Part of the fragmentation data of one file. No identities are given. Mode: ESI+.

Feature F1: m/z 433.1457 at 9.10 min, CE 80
STRONG [above 33% of base peak]: 61.0398; 137.0599
MEDIUM [8-33%]: 56.9650; 122.0365
WEAK [below 8%]: 85.0285; 91.0542; 94.0414; 95.0128; 121.0281; 130.0650; 133.0173; 151.0751

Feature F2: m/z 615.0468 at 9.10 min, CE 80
STRONG [above 33% of base peak]: 137.0598; 196.9897
MEDIUM [8-33%]: 166.9792; 194.9742; 207.9821; 215.0002; 225.0211
WEAK [below 8%]: 56.9647; 72.9372; 89.9938; 90.9477; 94.0415; 122.0362; 128.9632; 132.9584; 138.9839; 144.9583; 147.0792; 148.9686; 151.0752; 160.9533; 178.9793; 180.9952; 181.9666; 182.9734; 192.9949; 207.0104; 208.9896; 211.0053; 211.9767; 225.9926; 235.9769; 236.9852; 251.0008; 271.2470; 336.2776

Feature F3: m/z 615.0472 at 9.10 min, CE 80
STRONG [above 33% of base peak]: 137.0600; 196.9898
MEDIUM [8-33%]: 194.9740; 207.9817; 215.0002; 225.0206; 225.9924
WEAK [below 8%]: 55.9465; 56.9649; 58.0408; 63.9378; 64.0169; 70.0935; 71.0743; 72.9372; 83.8668; 90.9478; 94.9336; 121.9040; 128.9634; 132.9581; 138.9840; 144.9582; 146.9734; 152.0550; 166.9786; 182.8661; 208.9894; 222.7945; 236.9351; 297.9011; 308.0946; 400.9215; 423.4779; 498.2289; 534.3007

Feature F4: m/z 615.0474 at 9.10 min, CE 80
STRONG [above 33% of base peak]: 137.0599; 196.9897
MEDIUM [8-33%]: 166.9791; 194.9741; 207.9819; 215.0002; 225.9922
WEAK [below 8%]: 56.9648; 72.9372; 90.9478; 122.0361; 128.9631; 132.9582; 138.9844; 139.1507; 144.9583; 148.9685; 151.0751; 151.1469; 178.2277; 178.9794; 181.9663; 184.9892; 192.9948; 211.9768; 212.9848; 218.9743; 223.0054; 225.0213; 235.9774; 357.3201; 369.0377; 428.3372; 444.7095; 456.2282; 568.1661

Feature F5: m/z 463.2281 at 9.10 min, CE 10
STRONG [above 33% of base peak]: 422.0224; 463.2285
MEDIUM [8-33%]: 383.0409; 440.0326; 449.2313; 454.7172
WEAK [below 8%]: 50.9646; 54.0262; 63.9923; 65.8907; 67.9443; 84.9817; 95.0003; 133.0157; 152.0439; 284.7347; 361.1076; 405.7006; 416.4782; 419.9200; 421.9350

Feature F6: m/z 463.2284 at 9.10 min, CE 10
STRONG [above 33% of base peak]: 463.2281
MEDIUM [8-33%]: 422.0216; 440.0347; 454.7144
WEAK [below 8%]: 66.0896; 70.9588; 86.0962; 86.9706; 138.0307; 139.0776; 168.9209; 176.8317; 201.9801; 222.1202; 243.8257; 267.8670; 330.1279; 334.7030; 383.0389; 406.6854

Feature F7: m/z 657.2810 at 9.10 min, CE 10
STRONG [above 33% of base peak]: 657.2790
MEDIUM [8-33%]: 232.9864; 366.1392; 469.9638
WEAK [below 8%]: 50.9108; 55.0514; 69.0100; 87.0670; 95.0302; 98.9157; 118.8376; 145.0681; 166.9853; 178.2242; 200.0833; 252.8532; 259.0412; 293.9829; 469.0059; 504.9237; 650.6611

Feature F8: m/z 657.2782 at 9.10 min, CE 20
STRONG [above 33% of base peak]: 129.1023; 440.2141; 657.2783
MEDIUM [8-33%]: 178.2275; 204.0868; 232.9856; 274.0927; 280.9911; 292.1034; 311.1722; 366.1404; 422.2035; 441.2177; 470.9501
WEAK [below 8%]: 54.9100; 84.0974; 122.0524; 142.9399; 190.1414; 201.0327; 225.2354; 248.0799; 279.9915; 340.9411; 372.0232; 381.4470; 384.0960; 412.2198; 452.9399; 504.9227; 522.9306; 649.5946

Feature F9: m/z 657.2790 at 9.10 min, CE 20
STRONG [above 33% of base peak]: 129.1025; 440.2144; 657.2799
MEDIUM [8-33%]: 204.0866; 232.9855; 244.0586; 274.0927; 311.1717; 366.1403; 390.9911; 422.2034; 441.2182; 470.0206; 470.9469; 488.0293; 488.9588
WEAK [below 8%]: 100.9071; 123.0256; 130.9390; 154.1013; 155.0471; 195.1131; 210.1861; 231.1457; 292.1015; 341.2288; 372.9809; 412.2199; 430.0018; 431.7748; 435.1366; 452.9367

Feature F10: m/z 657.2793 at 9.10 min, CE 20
STRONG [above 33% of base peak]: 129.1022; 440.2143; 657.2783
MEDIUM [8-33%]: 204.0865; 232.9852; 244.0575; 274.0923; 311.1717; 361.1645; 366.1397; 372.9801; 390.9908; 422.2036; 441.2189; 452.9377; 470.9478; 488.0301
WEAK [below 8%]: 138.8757; 152.9333; 157.9383; 214.2035; 245.1330; 261.0510; 292.1026; 324.1248; 345.8291; 369.2090; 412.2186; 435.1367; 470.0213; 487.4471; 488.9583; 619.0255

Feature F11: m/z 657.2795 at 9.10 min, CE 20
STRONG [above 33% of base peak]: 129.1025; 440.2143; 657.2795
MEDIUM [8-33%]: 204.0867; 232.9859; 274.0929; 311.1720; 422.2039; 435.1352; 441.2173; 470.9482; 504.9259
WEAK [below 8%]: 54.0145; 172.8609; 188.1361; 246.2431; 250.9516; 252.9983; 254.0231; 258.8397; 275.7322; 323.9854; 327.8699; 358.9362; 366.1395; 367.2832; 377.0579; 377.9830; 395.0956; 424.9691; 452.9386; 455.3163; 463.3054; 488.0323; 648.7224

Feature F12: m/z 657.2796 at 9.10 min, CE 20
STRONG [above 33% of base peak]: 129.1026; 440.2145; 657.2790
MEDIUM [8-33%]: 204.0873; 232.9858; 274.0922; 311.1716; 422.2022; 441.2180; 470.9483
WEAK [below 8%]: 56.0563; 135.9993; 190.2212; 245.7821; 250.9654; 280.9902; 292.1029; 343.8235; 366.1402; 390.0067; 390.9919; 412.2198; 435.4228; 448.8400; 452.9352; 464.9396; 469.9661; 470.0204; 481.0871; 504.9258; 506.8863; 547.1589; 549.7795; 565.7725; 617.9224; 630.7167

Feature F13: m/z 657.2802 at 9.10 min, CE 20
STRONG [above 33% of base peak]: 129.1027; 311.1720; 440.2151; 657.2794
MEDIUM [8-33%]: 244.0581; 274.0924; 412.2201; 422.2034; 441.2188; 470.0210; 488.0322
WEAK [below 8%]: 65.0433; 141.0124; 155.9855; 163.9684; 196.0080; 204.0867; 206.9605; 210.0104; 292.1034; 307.1343; 375.8340; 392.3626; 430.6941; 435.1386; 470.9520; 480.8703; 488.9580; 547.8348; 556.5825; 580.8086; 603.5842

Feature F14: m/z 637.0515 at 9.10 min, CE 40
STRONG [above 33% of base peak]: 244.9796; 262.9901
MEDIUM [8-33%]: 281.0009; 335.0265; 353.0367
WEAK [below 8%]: 58.9502; 70.0652; 71.8943; 86.0965; 110.9647; 115.0949; 158.1411; 159.9206; 178.2288; 181.0174; 199.0282; 204.0223; 206.0918; 220.2037; 226.9695; 232.9860; 322.9201; 333.9362; 357.2404; 357.2690; 367.8590; 371.0472; 516.2380; 629.4095

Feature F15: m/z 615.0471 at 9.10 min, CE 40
STRONG [above 33% of base peak]: 269.0108; 311.0211
MEDIUM [8-33%]: 225.0210; 323.0218
WEAK [below 8%]: 137.0598; 196.9890; 207.0103; 251.0003; 293.0114; 305.0105; 321.0062; 339.0161; 351.0162; 359.0571

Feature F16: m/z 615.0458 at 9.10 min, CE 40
STRONG [above 33% of base peak]: 269.0108; 311.0211
MEDIUM [8-33%]: 225.0208; 251.0004
WEAK [below 8%]: 65.0095; 99.1088; 101.0792; 137.0599; 165.9306; 188.1298; 196.9895; 207.0105; 278.9959; 287.0218; 288.8384; 290.9948; 293.0108; 297.0061; 298.9453; 301.8109; 305.0098; 320.3190; 321.0052; 323.0214; 339.0165; 351.0163; 359.0580; 458.4969; 523.0620; 546.0073; 560.4081; 592.5242

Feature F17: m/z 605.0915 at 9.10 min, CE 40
STRONG [above 33% of base peak]: 219.0630; 241.0449
MEDIUM [8-33%]: 153.0288; 181.0109; 199.0213; 210.9716; 221.0032; 232.9858; 395.0948; 417.0764
WEAK [below 8%]: 53.8938; 61.9236; 63.0181; 102.0424; 116.9922; 143.8533; 178.2292; 181.0608; 192.9608; 226.0214; 241.0745; 259.0080; 301.0176; 339.1693; 394.1038; 468.1574; 576.2459

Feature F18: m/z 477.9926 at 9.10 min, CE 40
STRONG [above 33% of base peak]: 266.9615
MEDIUM [8-33%]: 248.9512; 284.9715; 295.0618; 375.0192
WEAK [below 8%]: 81.0009; 84.0522; 96.9577; 121.1160; 141.9091; 160.0820; 177.0546; 201.8770; 204.0072; 206.1890; 225.0717; 227.0693; 262.7075; 271.9188; 293.0467; 302.0587; 302.7154; 311.0581; 357.0070; 386.9911; 393.7359; 396.0934; 476.1869

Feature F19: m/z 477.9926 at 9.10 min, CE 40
STRONG [above 33% of base peak]: 266.9616
MEDIUM [8-33%]: 177.0545; 248.9515; 284.9720; 293.0479; 295.0627; 302.1033; 302.1387
WEAK [below 8%]: 82.9608; 154.0512; 239.3017; 246.8981; 249.1784; 288.3594; 290.0360; 295.0450; 347.6935; 375.0208; 398.3317; 420.9573; 444.0674; 464.2722

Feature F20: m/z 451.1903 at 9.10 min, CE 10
STRONG [above 33% of base peak]: 451.1900
WEAK [below 8%]: 182.1178

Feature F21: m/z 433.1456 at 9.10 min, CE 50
STRONG [above 33% of base peak]: 61.0398; 137.0598
WEAK [below 8%]: 71.0349; 73.9079; 98.9840; 144.1030; 181.0171; 191.0587; 199.0275; 253.1747; 257.1276; 269.0329; 287.0441; 322.0545; 342.9698; 348.0087; 361.0384; 382.3417; 394.9897

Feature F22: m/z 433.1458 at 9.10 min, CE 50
STRONG [above 33% of base peak]: 61.0398; 137.0599
WEAK [below 8%]: 56.9649; 81.0336; 98.9841; 117.9813; 133.0173; 141.0182; 151.8055; 181.0172; 182.0204; 191.0592; 199.0280; 258.0015; 270.1198; 288.9621; 307.3387; 308.9869; 322.0543

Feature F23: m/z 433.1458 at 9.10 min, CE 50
STRONG [above 33% of base peak]: 61.0398; 137.0599
WEAK [below 8%]: 56.9649; 71.9139; 81.9335; 98.9840; 102.0453; 119.8409; 143.0397; 154.9798; 178.2139; 179.0702; 181.0170; 191.0589; 193.0239; 199.0275; 200.0316; 208.7934; 254.9630; 257.1279; 258.0014; 275.7113; 285.9200; 287.0424; 291.7206; 316.0330

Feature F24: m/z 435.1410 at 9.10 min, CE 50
STRONG [above 33% of base peak]: 175.0214; 259.1887
MEDIUM [8-33%]: 70.0651; 133.0648; 161.0595; 181.0173; 199.0272; 258.1851
WEAK [below 8%]: 55.9156; 72.8907; 76.0216; 78.0904; 131.0496; 155.0700; 160.1588; 161.1727; 195.0402; 196.0438; 200.1153; 201.1272; 202.1306; 219.0209; 240.1008; 259.1437; 283.0918; 345.9783; 384.4723

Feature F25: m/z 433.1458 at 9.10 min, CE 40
STRONG [above 33% of base peak]: 61.0398; 137.0599
WEAK [below 8%]: 141.0184; 179.0699; 191.0589; 245.0696; 263.0798; 275.0201; 322.0553

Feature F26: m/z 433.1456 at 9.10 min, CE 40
STRONG [above 33% of base peak]: 61.0398; 137.0598
MEDIUM [8-33%]: 269.0334
WEAK [below 8%]: 81.0337; 86.0963; 130.0655; 131.0467; 141.0179; 179.0702; 181.0179; 199.0275; 227.1774; 245.0692; 251.0221; 257.0131; 257.1287; 262.9890; 275.0208; 287.0437; 311.0542; 322.0549; 327.2385; 342.9702; 373.4244; 392.7357; 417.1782

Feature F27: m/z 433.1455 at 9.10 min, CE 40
STRONG [above 33% of base peak]: 61.0398; 137.0598
WEAK [below 8%]: 98.9840; 131.0466; 138.0423; 178.2280; 179.0703; 181.0171; 197.2156; 199.0276; 202.1376; 213.0083; 238.0018; 244.0647; 245.0689; 256.9763; 257.1288; 258.0016; 262.9906; 263.0800; 284.7254; 299.0264; 316.0924; 322.0557; 334.0532; 339.1409; 346.0552; 348.0710; 357.8110; 365.3440; 366.8270; 369.1508; 404.4445; 423.7065

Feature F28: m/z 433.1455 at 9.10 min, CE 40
STRONG [above 33% of base peak]: 61.0398; 137.0598
WEAK [below 8%]: 65.9016; 98.9841; 117.0311; 117.0852; 131.0469; 140.1701; 141.0181; 178.2283; 179.0703; 181.0171; 191.0587; 226.9832; 226.9965; 239.0909; 245.0691; 249.1176; 258.1855; 269.0326; 275.0201; 342.9720; 346.0556; 392.1027; 425.2974

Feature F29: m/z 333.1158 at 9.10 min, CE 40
STRONG [above 33% of base peak]: 275.1100; 333.1154
MEDIUM [8-33%]: 207.0130
WEAK [below 8%]: 58.0651; 70.0651; 196.9894; 204.9971; 217.1046; 223.0079; 225.0208; 230.0293; 287.1095

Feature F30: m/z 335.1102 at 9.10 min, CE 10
STRONG [above 33% of base peak]: 335.1100
WEAK [below 8%]: 255.1339

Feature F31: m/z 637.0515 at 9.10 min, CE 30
STRONG [above 33% of base peak]: 262.9906; 335.0265; 353.0374
MEDIUM [8-33%]: 232.9862; 244.9800; 251.1255; 371.0478
WEAK [below 8%]: 54.0265; 109.9239; 126.8566; 140.1391; 204.1917; 206.9381; 226.9731; 248.0913; 281.0016; 350.6867; 378.7137; 381.0708; 400.8279; 436.0170; 449.1359; 557.8838; 611.7675; 631.4535

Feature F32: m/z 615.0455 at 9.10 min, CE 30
STRONG [above 33% of base peak]: 269.0109; 311.0213; 359.0578
MEDIUM [8-33%]: 323.0210; 339.0173
WEAK [below 8%]: 67.0723; 70.8964; 120.8889; 135.1555; 159.8858; 162.9418; 189.1929; 232.9856; 251.0001; 269.2094; 275.0706; 298.6911; 325.0012; 347.0220; 351.0158; 354.7830; 360.3498; 363.0152; 367.0101; 369.0249; 406.7920; 409.0764; 427.0320; 495.6565; 601.0435

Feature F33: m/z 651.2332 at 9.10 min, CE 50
STRONG [above 33% of base peak]: 354.1811
MEDIUM [8-33%]: 146.0601; 148.1123; 309.1602
WEAK [below 8%]: 62.9230; 70.0650; 149.8577; 153.0281; 192.1020; 225.1019; 232.9854; 276.8706; 305.0684; 322.0931; 374.9281; 439.9829; 530.2109; 539.3217; 592.8957; 603.8661; 618.6472; 618.7813

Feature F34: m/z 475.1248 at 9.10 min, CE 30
STRONG [above 33% of base peak]: 257.0701; 299.0806; 327.0756; 355.0705; 415.0919
MEDIUM [8-33%]: 114.0662; 147.0442; 234.0102; 239.0592; 262.9901; 267.0543; 275.0809; 281.0701; 285.0654; 305.0121; 311.0802; 313.0594; 339.0757; 343.0253; 369.0883; 433.1029
WEAK [below 8%]: 117.1202; 124.0801; 175.0400; 244.9794; 258.0297; 264.9859; 276.0402; 287.0018; 287.0592; 297.0223; 299.0378; 308.2390; 326.9167; 335.0808; 337.0590

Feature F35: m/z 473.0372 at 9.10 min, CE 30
STRONG [above 33% of base peak]: 244.9796; 262.9901; 335.0267; 353.0369
MEDIUM [8-33%]: 258.1851; 281.0005; 296.0228; 371.0486
WEAK [below 8%]: 177.0549; 181.0167; 193.1864; 211.7771; 226.9693; 245.0781; 247.8328; 259.1892; 272.1755; 286.0055; 313.3120; 328.8383; 434.2178; 469.4222

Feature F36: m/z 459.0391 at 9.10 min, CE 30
STRONG [above 33% of base peak]: 252.0541
MEDIUM [8-33%]: 158.9958; 174.0068; 183.9912; 253.0591; 283.1142
WEAK [below 8%]: 140.9851; 155.9962; 202.0018; 209.0480; 212.0353; 224.0591; 270.0642; 271.0726

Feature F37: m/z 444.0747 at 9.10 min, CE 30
STRONG [above 33% of base peak]: 237.0897; 255.1004
MEDIUM [8-33%]: 273.1110
WEAK [below 8%]: 115.9999; 134.0106; 196.0630; 214.0736; 238.0736; 238.0930; 253.0846; 256.0843; 256.1035; 299.0906

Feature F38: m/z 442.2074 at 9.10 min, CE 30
STRONG [above 33% of base peak]: 232.9856; 442.2066
MEDIUM [8-33%]: 121.0284; 153.0288; 266.1751; 275.0862; 424.1965
WEAK [below 8%]: 66.0864; 75.1026; 82.9585; 109.8893; 122.0317; 151.8583; 170.9745; 177.0545; 187.1121; 209.9862; 211.8826; 227.9967; 248.1651; 255.0065; 256.7903; 260.0247; 261.0267; 266.1026; 266.1402; 266.9611; 335.0171; 339.0482; 339.9064; 394.8726; 404.9966; 406.8279

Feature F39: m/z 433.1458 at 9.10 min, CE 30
STRONG [above 33% of base peak]: 61.0398; 137.0598
MEDIUM [8-33%]: 179.0703
WEAK [below 8%]: 81.0335; 141.0175; 211.0034; 257.0475; 257.0802; 257.1288; 258.0006; 263.0811; 275.0039; 275.0209; 281.2458; 311.0553; 342.9718; 401.0253; 419.1553

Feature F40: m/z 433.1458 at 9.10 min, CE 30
STRONG [above 33% of base peak]: 61.0398; 137.0598
MEDIUM [8-33%]: 179.0704
WEAK [below 8%]: 67.0324; 98.9840; 116.1308; 131.0466; 187.0273; 211.0032; 216.9633; 237.0073; 245.0701; 257.1501; 262.9903; 263.0803; 275.0042; 275.0208; 311.0547; 322.0569; 325.2195; 342.9721; 425.8320

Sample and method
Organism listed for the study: Homo sapiens
Dataset: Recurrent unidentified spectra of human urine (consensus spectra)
